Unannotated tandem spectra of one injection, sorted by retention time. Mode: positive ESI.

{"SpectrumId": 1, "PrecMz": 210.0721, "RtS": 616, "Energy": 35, "peakList": [[164.028, 35], [168.097, 19], [168.946, 100], [182.234, 12], [186.935, 22], [188.973, 29], [192.030, 46], [193.056, 14], [195.141, 29], [201.843, 10]]}

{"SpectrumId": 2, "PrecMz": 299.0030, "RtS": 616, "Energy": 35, "peakList": [[183.041, 2], [185.003, 2], [239.093, 73], [240.040, 12], [253.157, 8], [254.998, 2], [257.878, 100], [275.225, 5], [275.876, 4], [281.180, 6]]}

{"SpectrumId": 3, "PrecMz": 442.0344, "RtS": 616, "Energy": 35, "peakList": [[313.078, 14], [328.846, 100], [345.407, 9], [383.020, 45], [395.354, 8], [395.962, 44], [400.866, 64], [405.319, 7], [418.903, 28], [423.732, 7]]}

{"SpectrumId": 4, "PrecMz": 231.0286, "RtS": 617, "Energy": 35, "peakList": [[110.995, 12], [156.873, 18], [158.853, 12], [184.910, 100], [186.887, 68], [190.034, 31], [202.918, 53], [207.800, 12], [213.103, 27], [218.767, 12]]}

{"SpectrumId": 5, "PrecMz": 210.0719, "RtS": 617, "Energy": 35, "peakList": [[163.997, 23], [168.046, 33], [169.015, 100], [180.927, 11], [182.077, 12], [186.865, 20], [188.841, 32], [191.968, 62], [193.087, 30], [195.170, 23]]}

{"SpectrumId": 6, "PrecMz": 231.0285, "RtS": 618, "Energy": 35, "peakList": [[111.053, 13], [156.871, 11], [171.071, 12], [184.998, 100], [186.814, 58], [189.870, 26], [203.019, 46], [210.117, 11], [213.077, 40], [214.090, 16]]}

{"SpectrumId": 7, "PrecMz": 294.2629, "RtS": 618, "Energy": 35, "peakList": [[173.031, 2], [230.804, 1], [234.829, 4], [249.135, 100], [252.933, 5], [273.086, 1], [275.813, 9]]}

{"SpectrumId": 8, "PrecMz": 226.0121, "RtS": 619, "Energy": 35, "peakList": [[105.012, 2], [167.023, 2], [179.966, 7], [181.014, 2], [184.872, 100], [205.162, 10], [206.986, 2], [208.039, 6], [208.998, 2], [213.815, 4]]}

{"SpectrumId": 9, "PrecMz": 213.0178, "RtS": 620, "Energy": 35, "peakList": [[87.992, 10], [140.934, 6], [143.013, 10], [166.825, 100], [168.919, 10], [171.924, 53], [177.143, 11], [184.990, 12], [195.158, 67], [198.098, 5]]}

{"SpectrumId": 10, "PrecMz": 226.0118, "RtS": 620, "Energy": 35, "peakList": [[120.074, 4], [155.013, 3], [180.026, 6], [181.982, 4], [184.940, 100], [202.145, 7], [202.979, 11], [205.241, 7], [207.940, 14], [209.045, 4]]}

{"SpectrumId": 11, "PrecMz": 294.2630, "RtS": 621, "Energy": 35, "peakList": [[146.165, 1], [230.944, 2], [235.023, 3], [248.025, 3], [249.035, 100], [252.915, 4], [275.933, 7]]}

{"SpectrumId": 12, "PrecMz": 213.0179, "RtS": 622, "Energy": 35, "peakList": [[88.080, 18], [127.046, 12], [139.067, 17], [152.977, 16], [168.997, 22], [171.896, 81], [176.921, 24], [183.069, 12], [184.978, 19], [194.938, 100]]}

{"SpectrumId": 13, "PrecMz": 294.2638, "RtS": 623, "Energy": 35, "peakList": [[173.032, 2], [231.190, 1], [235.007, 3], [249.189, 100], [252.844, 5], [266.192, 1], [273.215, 2], [275.874, 10], [276.882, 2]]}

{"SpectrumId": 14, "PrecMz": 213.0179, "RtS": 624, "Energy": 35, "peakList": [[87.944, 9], [96.958, 15], [111.031, 10], [166.165, 17], [169.118, 16], [171.865, 62], [184.939, 26], [192.209, 35], [195.071, 100], [200.986, 20]]}

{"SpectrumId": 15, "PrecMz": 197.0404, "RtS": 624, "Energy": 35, "peakList": [[104.974, 72], [119.042, 11], [135.126, 22], [141.005, 13], [151.000, 40], [152.814, 21], [155.900, 22], [169.066, 15], [178.927, 100], [180.129, 9]]}

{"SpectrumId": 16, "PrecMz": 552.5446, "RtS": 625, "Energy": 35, "peakList": [[457.066, 40], [499.495, 15], [506.443, 100], [510.616, 20], [511.513, 93], [522.017, 19], [524.278, 15], [529.282, 32], [534.565, 15], [537.031, 23]]}

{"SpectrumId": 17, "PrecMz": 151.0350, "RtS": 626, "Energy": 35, "peakList": [[109.869, 100], [127.814, 5]]}

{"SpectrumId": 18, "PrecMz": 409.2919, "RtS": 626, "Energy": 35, "peakList": [[336.260, 71], [351.236, 78], [352.266, 41], [362.997, 100], [367.694, 63], [378.961, 44], [380.192, 48], [386.076, 76], [388.123, 96], [389.431, 61]]}

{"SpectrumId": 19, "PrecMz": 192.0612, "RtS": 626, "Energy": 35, "peakList": [[118.971, 75], [145.950, 26], [149.889, 40], [150.888, 100], [156.158, 23], [163.990, 47], [170.910, 50], [174.056, 78], [177.155, 31], [179.796, 50]]}

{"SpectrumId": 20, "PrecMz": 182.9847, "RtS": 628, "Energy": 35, "peakList": [[104.996, 2], [123.048, 2], [138.898, 1], [141.844, 100], [147.051, 4], [165.009, 11]]}

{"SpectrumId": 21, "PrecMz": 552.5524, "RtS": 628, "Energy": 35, "peakList": [[340.979, 30], [400.948, 70], [479.058, 91], [485.262, 44], [492.995, 30], [506.298, 67], [511.471, 28], [530.192, 39], [535.337, 42], [537.197, 100]]}

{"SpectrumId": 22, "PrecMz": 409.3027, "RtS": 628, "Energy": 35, "peakList": [[225.275, 30], [295.246, 56], [296.277, 28], [363.216, 100], [367.285, 49], [380.203, 35], [386.438, 33], [388.659, 28], [391.230, 91], [400.972, 49]]}

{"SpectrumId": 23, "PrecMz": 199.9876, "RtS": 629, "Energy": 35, "peakList": [[82.967, 4], [94.953, 3], [96.980, 3], [97.979, 4], [108.121, 4], [111.058, 5], [129.120, 3], [158.815, 100], [181.111, 3], [182.230, 6]]}

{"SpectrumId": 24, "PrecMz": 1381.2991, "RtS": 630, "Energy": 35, "peakList": [[1357.799, 100]]}

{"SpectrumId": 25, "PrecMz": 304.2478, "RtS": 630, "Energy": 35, "peakList": [[245.006, 32], [258.015, 37], [263.051, 60], [263.876, 20], [275.095, 15], [280.690, 49], [281.724, 17], [282.752, 23], [286.223, 100], [287.059, 95]]}

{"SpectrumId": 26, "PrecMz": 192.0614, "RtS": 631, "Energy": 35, "peakList": [[119.047, 84], [135.909, 26], [146.067, 31], [150.052, 87], [150.911, 82], [163.957, 100], [170.850, 63], [174.063, 91], [176.988, 56], [182.939, 35]]}

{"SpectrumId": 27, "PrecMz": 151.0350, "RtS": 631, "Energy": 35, "peakList": [[109.935, 100], [127.805, 4]]}

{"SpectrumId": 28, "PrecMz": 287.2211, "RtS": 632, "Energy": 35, "peakList": [[162.901, 17], [203.072, 100], [205.264, 15], [222.875, 17], [224.873, 55], [240.938, 49], [242.987, 72], [245.951, 24], [263.862, 20], [269.269, 74]]}

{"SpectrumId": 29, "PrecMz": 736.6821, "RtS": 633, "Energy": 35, "peakList": [[271.101, 30], [568.662, 33], [607.939, 56], [630.804, 28], [635.798, 60], [652.118, 50], [673.026, 61], [690.032, 100], [706.761, 35], [719.082, 28]]}

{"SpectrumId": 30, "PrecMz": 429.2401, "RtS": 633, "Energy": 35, "peakList": [[283.118, 18], [299.132, 51], [300.083, 19], [315.095, 69], [316.016, 30], [331.333, 25], [344.846, 22], [382.949, 100], [393.416, 18], [410.724, 20]]}

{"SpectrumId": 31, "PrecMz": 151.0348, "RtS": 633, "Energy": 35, "peakList": [[109.866, 100], [127.938, 4], [132.970, 1]]}

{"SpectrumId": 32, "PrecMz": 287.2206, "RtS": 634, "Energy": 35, "peakList": [[202.006, 14], [203.000, 80], [217.180, 10], [222.894, 12], [224.896, 22], [241.066, 31], [243.084, 100], [246.078, 12], [259.120, 10], [269.067, 40]]}

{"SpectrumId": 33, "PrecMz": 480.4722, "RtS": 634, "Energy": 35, "peakList": [[351.101, 26], [367.050, 95], [376.150, 17], [393.849, 29], [395.904, 63], [396.835, 95], [415.889, 35], [421.204, 20], [434.110, 100], [462.322, 17]]}

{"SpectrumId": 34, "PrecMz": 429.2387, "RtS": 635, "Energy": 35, "peakList": [[269.838, 12], [277.036, 14], [283.134, 18], [299.073, 34], [300.228, 10], [315.205, 16], [316.697, 11], [331.282, 19], [383.009, 100], [384.031, 11]]}

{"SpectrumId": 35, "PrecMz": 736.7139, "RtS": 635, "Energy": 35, "peakList": [[506.438, 16], [515.009, 15], [536.908, 21], [568.586, 27], [635.907, 17], [650.814, 11], [652.476, 100], [688.609, 21], [690.850, 26], [709.435, 13]]}

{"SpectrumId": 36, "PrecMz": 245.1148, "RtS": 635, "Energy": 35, "peakList": [[189.037, 39], [199.087, 23], [201.057, 19], [202.980, 14], [203.986, 100], [217.024, 33], [221.997, 15], [227.067, 97], [228.130, 27], [235.785, 16]]}

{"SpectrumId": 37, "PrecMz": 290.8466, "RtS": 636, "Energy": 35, "peakList": [[122.815, 3], [206.833, 100], [223.044, 1]]}

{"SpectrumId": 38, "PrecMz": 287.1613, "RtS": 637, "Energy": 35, "peakList": [[171.017, 15], [174.915, 34], [189.082, 14], [203.140, 71], [225.064, 41], [240.845, 27], [242.973, 100], [259.198, 18], [268.287, 20], [269.177, 35]]}

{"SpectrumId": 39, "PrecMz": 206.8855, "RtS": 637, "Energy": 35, "peakList": [[122.846, 100]]}

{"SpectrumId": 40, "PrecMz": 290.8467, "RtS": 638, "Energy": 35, "peakList": [[122.815, 2], [206.821, 100]]}

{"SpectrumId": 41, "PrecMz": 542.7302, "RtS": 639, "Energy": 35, "peakList": [[206.815, 1], [290.701, 11], [374.605, 7], [458.450, 100]]}

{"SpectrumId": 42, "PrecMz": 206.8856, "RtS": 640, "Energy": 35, "peakList": [[122.853, 100]]}

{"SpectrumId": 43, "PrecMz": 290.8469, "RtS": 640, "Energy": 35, "peakList": [[122.828, 2], [206.818, 100]]}

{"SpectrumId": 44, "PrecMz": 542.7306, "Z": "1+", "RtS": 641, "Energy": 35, "peakList": [[206.890, 1], [290.749, 12], [458.499, 100]]}

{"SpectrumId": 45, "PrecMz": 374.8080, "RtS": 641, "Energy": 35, "peakList": [[207.025, 1], [223.023, 6], [290.747, 100]]}

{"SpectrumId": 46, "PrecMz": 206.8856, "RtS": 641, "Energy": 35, "peakList": [[95.076, 8], [144.909, 18], [147.051, 12], [149.106, 17], [151.177, 100], [176.906, 11], [178.071, 9], [188.228, 18], [189.113, 31], [192.138, 12]]}

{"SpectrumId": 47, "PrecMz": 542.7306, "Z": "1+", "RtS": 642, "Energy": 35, "peakList": [[290.803, 12], [374.652, 6], [458.467, 100]]}

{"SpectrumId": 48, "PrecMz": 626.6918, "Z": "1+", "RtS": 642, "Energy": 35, "peakList": [[290.852, 2], [457.982, 2], [458.683, 15], [542.433, 100]]}

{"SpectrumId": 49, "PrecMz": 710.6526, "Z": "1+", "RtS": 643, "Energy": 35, "peakList": [[290.797, 5], [458.517, 25], [542.389, 100], [625.071, 1], [625.715, 2], [626.451, 20]]}

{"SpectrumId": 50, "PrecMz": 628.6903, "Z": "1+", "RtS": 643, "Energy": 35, "peakList": [[292.783, 1], [458.722, 5], [460.514, 15], [542.474, 15], [543.800, 11], [544.459, 100]]}

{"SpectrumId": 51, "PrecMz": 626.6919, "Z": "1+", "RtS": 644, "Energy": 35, "peakList": [[290.809, 2], [457.942, 2], [542.454, 100]]}

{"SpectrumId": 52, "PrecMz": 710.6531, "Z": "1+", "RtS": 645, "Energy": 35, "peakList": [[290.821, 6], [458.537, 25], [542.483, 100], [625.701, 3], [626.472, 19]]}

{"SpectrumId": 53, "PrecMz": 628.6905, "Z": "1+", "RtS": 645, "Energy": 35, "peakList": [[458.519, 5], [460.540, 14], [542.488, 15], [544.407, 100]]}

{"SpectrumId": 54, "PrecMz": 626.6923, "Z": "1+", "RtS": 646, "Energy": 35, "peakList": [[290.764, 2], [458.578, 16], [542.438, 100]]}

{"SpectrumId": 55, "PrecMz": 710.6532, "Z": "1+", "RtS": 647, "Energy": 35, "peakList": [[290.943, 4], [541.840, 9], [542.496, 100], [625.702, 3], [626.471, 22]]}

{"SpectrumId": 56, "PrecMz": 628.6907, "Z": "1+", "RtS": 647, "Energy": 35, "peakList": [[290.838, 2], [292.742, 1], [459.781, 1], [460.456, 12], [542.445, 16], [544.410, 100]]}

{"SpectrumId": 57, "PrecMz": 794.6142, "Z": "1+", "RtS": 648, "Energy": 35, "peakList": [[290.855, 4], [458.505, 17], [542.503, 100], [625.571, 4], [626.304, 37], [709.645, 12], [710.321, 48]]}

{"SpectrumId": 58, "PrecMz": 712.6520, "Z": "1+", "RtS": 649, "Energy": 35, "peakList": [[290.779, 5], [292.823, 3], [458.456, 12], [460.440, 29], [542.445, 37], [543.906, 24], [544.516, 100], [626.378, 4], [627.680, 12], [628.445, 25]]}

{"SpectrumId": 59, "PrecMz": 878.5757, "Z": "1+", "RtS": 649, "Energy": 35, "peakList": [[290.896, 9], [374.021, 2], [458.304, 30], [459.066, 4], [542.478, 100], [626.327, 43], [708.757, 4], [710.220, 64], [793.516, 13], [794.291, 85]]}

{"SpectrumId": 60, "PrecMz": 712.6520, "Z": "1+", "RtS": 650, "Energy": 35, "peakList": [[290.928, 4], [292.737, 4], [458.525, 14], [459.918, 6], [542.466, 42], [543.946, 34], [544.577, 100], [626.385, 5], [627.839, 12], [628.585, 22]]}

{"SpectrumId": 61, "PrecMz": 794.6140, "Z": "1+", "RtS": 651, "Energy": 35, "peakList": [[290.839, 5], [458.045, 4], [458.731, 19], [541.859, 6], [542.490, 100], [625.571, 3], [626.402, 43], [710.178, 65]]}

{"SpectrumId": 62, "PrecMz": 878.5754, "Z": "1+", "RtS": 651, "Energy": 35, "peakList": [[290.788, 3], [458.059, 4], [458.705, 19], [542.431, 76], [543.070, 6], [626.305, 32], [708.549, 3], [710.257, 73], [793.639, 5], [794.269, 100]]}

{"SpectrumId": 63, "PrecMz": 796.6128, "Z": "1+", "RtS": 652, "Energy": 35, "peakList": [[458.520, 12], [460.468, 18], [542.450, 42], [544.396, 100], [626.374, 15], [627.715, 8], [628.426, 47], [710.219, 12], [711.554, 12], [712.390, 80]]}

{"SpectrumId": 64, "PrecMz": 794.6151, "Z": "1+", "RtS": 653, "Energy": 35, "peakList": [[290.808, 5], [374.329, 1], [458.561, 19], [542.380, 100], [626.249, 46], [708.315, 2], [709.642, 11], [710.304, 91]]}

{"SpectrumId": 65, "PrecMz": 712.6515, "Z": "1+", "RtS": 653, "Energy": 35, "peakList": [[290.871, 3], [292.829, 2], [460.502, 16], [542.482, 32], [544.361, 100], [626.430, 15], [627.856, 10], [628.513, 75], [670.497, 2]]}

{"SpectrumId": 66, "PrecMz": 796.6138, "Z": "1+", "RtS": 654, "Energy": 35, "peakList": [[458.476, 9], [460.530, 9], [542.484, 30], [543.820, 8], [544.476, 61], [626.299, 9], [628.410, 40], [710.348, 12], [711.696, 16], [712.365, 100]]}

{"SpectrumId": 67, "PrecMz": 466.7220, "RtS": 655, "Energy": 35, "peakList": [[380.649, 3], [382.699, 100]]}

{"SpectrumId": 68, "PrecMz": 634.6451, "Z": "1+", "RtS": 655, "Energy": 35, "peakList": [[382.794, 7], [464.673, 2], [465.980, 3], [548.419, 3], [550.466, 100]]}

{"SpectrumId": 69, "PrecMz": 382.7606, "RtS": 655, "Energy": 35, "peakList": [[214.807, 2], [296.773, 3], [298.761, 100]]}

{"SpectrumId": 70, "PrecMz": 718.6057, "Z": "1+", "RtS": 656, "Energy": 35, "peakList": [[548.545, 1], [549.877, 2], [550.620, 12], [632.544, 3], [634.379, 100], [675.527, 1], [676.601, 2]]}

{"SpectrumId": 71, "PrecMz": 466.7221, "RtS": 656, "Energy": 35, "peakList": [[380.733, 3], [382.724, 100]]}

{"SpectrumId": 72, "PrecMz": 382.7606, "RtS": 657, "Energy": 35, "peakList": [[214.864, 2], [296.887, 3], [298.744, 100]]}

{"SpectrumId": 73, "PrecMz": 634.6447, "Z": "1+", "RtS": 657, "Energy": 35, "peakList": [[466.541, 28], [548.509, 3], [550.478, 100], [592.527, 1]]}

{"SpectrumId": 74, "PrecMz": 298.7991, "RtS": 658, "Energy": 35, "peakList": [[212.902, 3], [214.840, 100]]}

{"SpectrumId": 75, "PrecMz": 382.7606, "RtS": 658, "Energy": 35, "peakList": [[214.895, 2], [296.739, 3], [298.703, 100]]}

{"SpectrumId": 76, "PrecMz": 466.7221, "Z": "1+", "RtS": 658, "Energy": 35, "peakList": [[380.732, 4], [382.715, 100]]}

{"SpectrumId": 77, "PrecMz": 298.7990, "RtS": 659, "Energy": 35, "peakList": [[212.915, 3], [214.796, 100]]}

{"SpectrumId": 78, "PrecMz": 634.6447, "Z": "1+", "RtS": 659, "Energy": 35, "peakList": [[382.789, 7], [548.565, 3], [550.462, 100], [592.576, 2]]}

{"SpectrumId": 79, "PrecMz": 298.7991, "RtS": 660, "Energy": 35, "peakList": [[212.830, 3], [214.802, 100]]}

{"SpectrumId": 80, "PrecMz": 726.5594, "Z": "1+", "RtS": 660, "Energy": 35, "peakList": [[550.743, 2], [556.549, 2], [558.505, 12], [640.490, 6], [642.437, 100], [683.556, 5], [684.443, 5]]}

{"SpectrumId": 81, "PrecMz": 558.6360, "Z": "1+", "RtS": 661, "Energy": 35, "peakList": [[474.651, 100], [515.612, 3], [516.677, 4]]}

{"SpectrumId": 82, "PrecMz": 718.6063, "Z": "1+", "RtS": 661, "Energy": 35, "peakList": [[466.564, 3], [549.896, 1], [550.620, 12], [632.552, 3], [634.379, 100], [675.649, 2], [676.555, 3]]}

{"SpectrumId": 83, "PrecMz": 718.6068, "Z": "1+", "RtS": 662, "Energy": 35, "peakList": [[466.753, 3], [549.923, 2], [550.555, 13], [632.519, 3], [634.350, 100], [676.524, 1]]}

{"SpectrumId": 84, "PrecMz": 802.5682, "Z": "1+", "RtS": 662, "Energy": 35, "peakList": [[550.433, 7], [632.525, 2], [634.457, 42], [716.415, 3], [718.318, 100], [759.593, 1], [760.485, 2]]}

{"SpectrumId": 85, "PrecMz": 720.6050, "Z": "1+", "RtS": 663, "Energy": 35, "peakList": [[468.693, 3], [550.342, 4], [551.623, 2], [552.525, 12], [634.420, 14], [636.338, 100], [677.743, 1], [678.608, 1]]}

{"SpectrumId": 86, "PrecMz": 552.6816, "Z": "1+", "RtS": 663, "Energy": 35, "peakList": [[300.780, 1], [382.688, 8], [384.738, 17], [468.500, 100]]}

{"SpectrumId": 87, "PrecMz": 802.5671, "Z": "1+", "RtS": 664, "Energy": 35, "peakList": [[550.465, 5], [632.533, 2], [633.851, 4], [634.530, 43], [716.409, 3], [718.284, 100], [760.539, 1]]}

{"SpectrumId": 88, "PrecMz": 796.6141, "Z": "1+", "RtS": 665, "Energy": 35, "peakList": [[460.519, 21], [542.424, 46], [543.885, 13], [544.491, 100], [626.400, 17], [627.887, 14], [628.500, 43], [710.218, 12], [711.663, 21], [712.424, 90]]}

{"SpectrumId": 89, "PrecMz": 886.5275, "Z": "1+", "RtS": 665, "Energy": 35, "peakList": [[550.474, 4], [632.412, 2], [633.947, 4], [634.570, 23], [715.983, 1], [716.602, 5], [717.674, 6], [718.340, 73], [800.321, 1], [802.107, 100]]}

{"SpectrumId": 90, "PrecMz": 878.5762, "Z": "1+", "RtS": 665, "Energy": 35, "peakList": [[290.847, 3], [542.419, 61], [625.643, 4], [626.262, 26], [709.565, 10], [710.363, 45], [712.548, 2], [794.156, 100], [794.876, 1]]}

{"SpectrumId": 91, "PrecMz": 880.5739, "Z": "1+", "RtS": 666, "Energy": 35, "peakList": [[458.503, 15], [460.512, 13], [542.427, 38], [544.591, 47], [626.270, 9], [628.116, 15], [628.720, 8], [710.419, 15], [712.272, 57], [796.118, 100]]}

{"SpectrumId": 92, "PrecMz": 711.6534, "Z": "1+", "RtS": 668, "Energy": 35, "peakList": [[458.671, 8], [459.794, 6], [531.065, 8], [541.782, 9], [542.900, 14], [543.621, 21], [604.192, 12], [625.672, 24], [626.755, 100], [627.801, 58]]}

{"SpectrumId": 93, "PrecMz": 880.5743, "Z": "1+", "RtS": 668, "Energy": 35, "peakList": [[460.517, 12], [542.515, 36], [544.397, 73], [626.303, 10], [628.286, 43], [710.305, 17], [712.272, 85], [794.031, 10], [795.633, 17], [796.345, 100]]}

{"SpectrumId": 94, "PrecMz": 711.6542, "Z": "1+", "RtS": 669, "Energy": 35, "peakList": [[530.774, 10], [541.920, 19], [542.913, 22], [543.715, 9], [604.367, 16], [624.781, 14], [626.582, 100], [627.801, 38], [646.391, 8], [650.249, 10]]}

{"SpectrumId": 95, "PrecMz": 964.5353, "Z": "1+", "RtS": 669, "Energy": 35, "peakList": [[544.607, 40], [626.226, 46], [712.534, 43], [722.889, 17], [784.701, 21], [796.245, 68], [879.029, 53], [880.517, 100], [918.967, 45]]}

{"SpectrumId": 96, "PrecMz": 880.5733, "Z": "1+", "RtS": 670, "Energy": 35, "peakList": [[542.531, 37], [544.478, 72], [626.234, 16], [628.254, 33], [710.214, 15], [711.582, 22], [712.417, 53], [794.527, 6], [795.543, 12], [796.169, 100]]}

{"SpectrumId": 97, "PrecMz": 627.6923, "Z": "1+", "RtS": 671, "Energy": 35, "peakList": [[384.900, 5], [458.482, 4], [459.749, 21], [465.003, 29], [520.797, 7], [541.967, 68], [543.145, 100], [543.850, 65], [581.400, 14], [609.168, 6]]}

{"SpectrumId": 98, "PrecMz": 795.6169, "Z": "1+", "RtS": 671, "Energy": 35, "peakList": [[459.482, 24], [542.450, 50], [543.583, 82], [625.701, 8], [626.400, 8], [627.385, 84], [689.586, 6], [710.542, 37], [711.447, 100], [751.862, 5]]}

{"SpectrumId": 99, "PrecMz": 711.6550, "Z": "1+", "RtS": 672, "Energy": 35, "peakList": [[413.134, 9], [542.555, 70], [543.659, 31], [544.725, 11], [603.613, 10], [604.530, 20], [625.044, 21], [625.857, 19], [626.821, 100], [627.829, 41]]}

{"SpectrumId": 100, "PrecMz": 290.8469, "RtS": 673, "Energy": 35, "peakList": [[122.888, 2], [206.796, 100]]}

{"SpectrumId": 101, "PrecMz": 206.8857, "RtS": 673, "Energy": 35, "peakList": [[122.799, 100]]}

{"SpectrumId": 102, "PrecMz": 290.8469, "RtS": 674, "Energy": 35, "peakList": [[122.898, 2], [206.812, 100]]}

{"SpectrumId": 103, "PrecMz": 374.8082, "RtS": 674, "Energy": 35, "peakList": [[212.902, 2], [254.913, 1], [290.726, 100], [314.911, 2]]}

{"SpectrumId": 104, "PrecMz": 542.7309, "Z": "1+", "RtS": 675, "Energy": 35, "peakList": [[206.829, 1], [290.826, 11], [458.485, 100], [482.673, 2]]}

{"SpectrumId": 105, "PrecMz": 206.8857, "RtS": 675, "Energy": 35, "peakList": [[122.767, 100]]}

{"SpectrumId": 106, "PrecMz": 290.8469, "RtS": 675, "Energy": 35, "peakList": [[122.910, 2], [206.781, 100]]}

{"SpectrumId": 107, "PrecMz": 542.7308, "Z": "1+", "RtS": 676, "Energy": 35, "peakList": [[290.820, 11], [374.687, 6], [458.463, 100], [482.729, 1]]}

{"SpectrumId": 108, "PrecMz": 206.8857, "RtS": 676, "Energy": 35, "peakList": [[122.774, 100]]}

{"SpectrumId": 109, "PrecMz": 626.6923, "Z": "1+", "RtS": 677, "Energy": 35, "peakList": [[290.817, 3], [458.547, 17], [520.557, 1], [542.465, 100]]}

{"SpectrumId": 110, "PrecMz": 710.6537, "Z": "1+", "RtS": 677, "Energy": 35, "peakList": [[290.846, 7], [458.490, 31], [539.883, 7], [541.950, 35], [542.588, 73], [604.308, 3], [623.891, 12], [625.753, 100], [626.652, 26], [664.404, 8]]}

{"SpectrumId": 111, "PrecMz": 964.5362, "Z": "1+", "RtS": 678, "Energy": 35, "peakList": [[544.572, 9], [796.049, 83], [796.798, 10], [880.116, 100], [918.398, 26]]}

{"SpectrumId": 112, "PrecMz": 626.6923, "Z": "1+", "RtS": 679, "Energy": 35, "peakList": [[290.830, 1], [457.976, 2], [520.447, 1], [541.153, 1], [542.410, 100]]}

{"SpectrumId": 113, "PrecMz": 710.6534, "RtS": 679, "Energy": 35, "peakList": [[458.470, 17], [539.824, 2], [541.808, 15], [542.652, 98], [604.355, 9], [623.782, 12], [625.765, 100], [626.591, 22], [664.195, 5], [668.897, 2]]}

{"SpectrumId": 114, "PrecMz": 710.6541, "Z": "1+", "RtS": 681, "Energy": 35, "peakList": [[458.534, 19], [539.993, 7], [541.823, 21], [542.591, 65], [623.800, 10], [625.204, 3], [625.842, 100], [626.757, 13], [638.634, 2], [664.290, 9]]}

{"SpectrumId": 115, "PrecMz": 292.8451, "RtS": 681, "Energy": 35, "peakList": [[122.931, 2], [124.857, 1], [206.817, 33], [208.751, 100]]}

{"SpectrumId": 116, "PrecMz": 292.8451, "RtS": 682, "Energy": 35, "peakList": [[122.827, 2], [124.904, 1], [206.874, 33], [208.818, 100]]}

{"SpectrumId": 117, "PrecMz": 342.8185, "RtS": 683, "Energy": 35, "peakList": [[252.111, 2], [258.821, 3], [274.764, 2], [296.135, 4], [296.801, 4], [324.083, 100], [325.007, 2]]}

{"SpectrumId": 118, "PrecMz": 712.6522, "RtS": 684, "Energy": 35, "peakList": [[457.947, 4], [458.786, 4], [460.134, 10], [460.763, 9], [541.880, 7], [542.781, 15], [544.435, 100], [625.892, 5], [627.792, 52], [628.587, 37]]}

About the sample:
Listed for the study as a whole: Petroselinum crispum, blank sample
MS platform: LTQ-FT (Thermo Fisher Scientific)
This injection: treatment: greenhouse grown, 34S labeled; cultivar: Paramount; organism: Petroselinum crispum; tissue: shoot
Project: LC-MS analysis of parsley
